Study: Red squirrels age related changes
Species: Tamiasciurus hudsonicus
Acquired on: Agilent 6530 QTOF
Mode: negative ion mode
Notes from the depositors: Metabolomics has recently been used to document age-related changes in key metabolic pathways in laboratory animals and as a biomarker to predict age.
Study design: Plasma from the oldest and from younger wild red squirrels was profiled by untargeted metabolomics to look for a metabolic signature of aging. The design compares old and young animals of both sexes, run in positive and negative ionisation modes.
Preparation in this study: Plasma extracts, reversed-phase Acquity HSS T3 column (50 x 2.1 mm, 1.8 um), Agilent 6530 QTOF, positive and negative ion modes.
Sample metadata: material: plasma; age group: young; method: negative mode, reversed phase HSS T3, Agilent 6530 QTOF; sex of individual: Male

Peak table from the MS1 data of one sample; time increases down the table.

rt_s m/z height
727 499.254 2.1e3
729 155.071 2.2e3
733 306.138 5.8e3
734 225.074 7.1e3
734 215.042 3.5e3
734 273.170 6.4e3
735 449.145 2.0e3
736 595.237 3.5e3
738 199.097 1.1e4
738 245.139 2.6e3
743 361.203 2.8e3
745 341.125 2.5e3
745 445.192 5.6e3
745 186.150 4.3e3
745 404.137 2.0e3
746 271.155 3.5e3
747 171.102 2.2e3
747 291.091 3.6e3
747 595.236 2.1e3
748 306.138 2.9e3
749 425.215 2.2e3
750 499.255 3.4e3
750 415.188 2.2e3
750 180.973 2.2e3
750 169.086 2.3e3
751 513.270 1.2e4
752 249.116 3.5e3
752 178.977 2.4e3
754 417.196 1.2e4
754 203.128 2.3e3
756 427.164 4.1e3
757 345.156 1.3e4
757 523.220 2.5e3
757 171.102 3.4e3
757 427.229 2.8e3
758 773.738 2.6e3
758 753.757 2.3e3
758 259.816 1.9e3
759 770.227 2.2e3
759 219.847 2.0e3
760 762.245 1.4e4
760 513.268 5.6e3
760 201.113 4.4e3
760 773.236 4.3e3
761 541.265 1.1e4
762 505.177 2.0e3
762 273.171 4.3e3
762 579.242 2.0e3
764 333.155 2.1e3
765 373.151 3.9e3
765 529.265 3.4e3
766 527.250 7.2e3
766 271.155 2.3e3
766 359.172 7.3e3
766 575.213 2.8e3
767 387.170 3.0e3
767 497.239 2.0e3
769 440.192 2.1e3
772 229.144 5.0e3
772 190.928 1.9e3
774 523.218 2.8e3
775 387.182 7.2e3
776 157.086 9.4e3
776 385.170 4.9e3
778 269.103 2.7e3
778 200.129 2.2e3
779 173.118 1.4e4
779 211.097 2.2e3
780 273.170 1.2e4
780 185.117 2.3e3
782 441.159 7.9e3
783 386.185 2.4e3
783 405.177 6.7e3
783 403.180 2.2e3
784 423.202 5.2e3
784 413.174 5.1e3
786 579.241 3.4e3
786 497.237 2.0e3
787 575.215 2.8e3
788 331.148 3.9e3
789 445.207 8.4e3
790 527.249 3.4e3
790 443.155 2.7e3
790 453.175 5.1e3
791 409.133 1.0e4
791 387.185 1.0e4
791 415.180 7.1e3
791 209.094 3.3e3
792 605.220 2.6e3
795 955.972 4.6e3
795 982.991 2.6e3
796 217.061 6.3e3
796 319.210 2.5e3
796 268.117 2.3e3
796 195.079 2.0e3
796 227.091 1.3e4
796 201.129 5.1e3
796 341.193 4.7e3
796 283.967 2.5e3
796 289.061 2.1e3
797 113.096 3.3e3
797 331.140 3.2e3
798 273.170 4.8e3
798 261.170 2.4e3
798 521.203 3.1e3
799 213.113 3.5e3
800 292.122 2.5e3
801 381.225 2.5e3
801 263.096 2.4e3
801 229.144 1.9e3
802 557.259 2.6e3
803 513.269 2.3e3
803 391.105 4.0e3
803 190.928 1.9e3
804 499.291 6.6e3
805 386.173 3.2e3
805 331.138 2.2e3
806 175.022 2.1e3
806 385.170 1.3e4
807 316.123 2.0e3
808 291.145 4.2e3
809 203.129 1.3e4
810 227.128 2.5e3
810 223.097 2.3e3
811 505.208 2.2e3
811 271.155 1.1e4
812 174.956 6.4e3
813 523.219 1.2e4
813 525.243 2.4e3
813 401.204 1.3e4
814 343.212 4.2e3
814 530.279 2.8e3
814 313.119 2.9e3
814 129.092 2.2e3
815 273.170 8.9e3
815 297.131 3.6e3
815 422.182 2.7e3
816 413.248 2.2e3
816 381.159 4.6e3
818 341.129 2.8e3
818 169.087 2.8e3
819 507.222 4.1e3
820 581.257 4.3e3
820 173.118 3.0e3
821 199.133 6.1e3
821 309.104 2.6e3
822 163.076 1.3e4
822 200.132 1.9e3
822 263.060 4.1e3
823 213.113 2.3e3
823 217.047 2.1e3
823 511.255 1.2e4
824 253.106 2.9e3
824 271.155 4.7e3
825 187.133 2.2e3
825 349.200 2.0e3
826 286.166 2.1e3
828 455.190 2.3e3
828 525.241 4.7e3
828 171.102 3.6e3
830 419.229 7.7e3
830 471.223 4.6e3
830 447.222 2.8e3
832 375.181 7.0e3
832 303.145 3.3e3
832 399.191 2.2e3
832 251.128 2.2e3
833 561.231 2.6e3
834 377.195 5.4e3
834 431.194 2.3e3
834 343.211 2.3e3
835 379.125 2.4e3
835 179.056 1.9e3
835 453.174 2.8e3
835 323.118 2.3e3
836 443.173 5.2e3
837 527.252 3.1e3
837 529.265 2.8e3
840 263.069 6.8e3
841 381.228 7.7e3
841 581.257 4.4e3
841 475.195 4.1e3
841 473.185 1.9e3
842 225.112 1.1e4
842 424.198 5.5e3
842 525.262 3.9e3
842 331.191 6.6e3
842 486.067 3.2e3
842 361.201 2.2e3
842 522.045 2.1e3
843 493.155 5.1e3
843 349.202 4.2e3
843 379.211 4.1e3
844 711.283 4.7e3
844 591.354 2.0e3
846 385.186 8.0e3
846 709.269 6.3e3
846 667.334 6.8e3
846 343.209 3.0e3
847 561.231 9.0e3
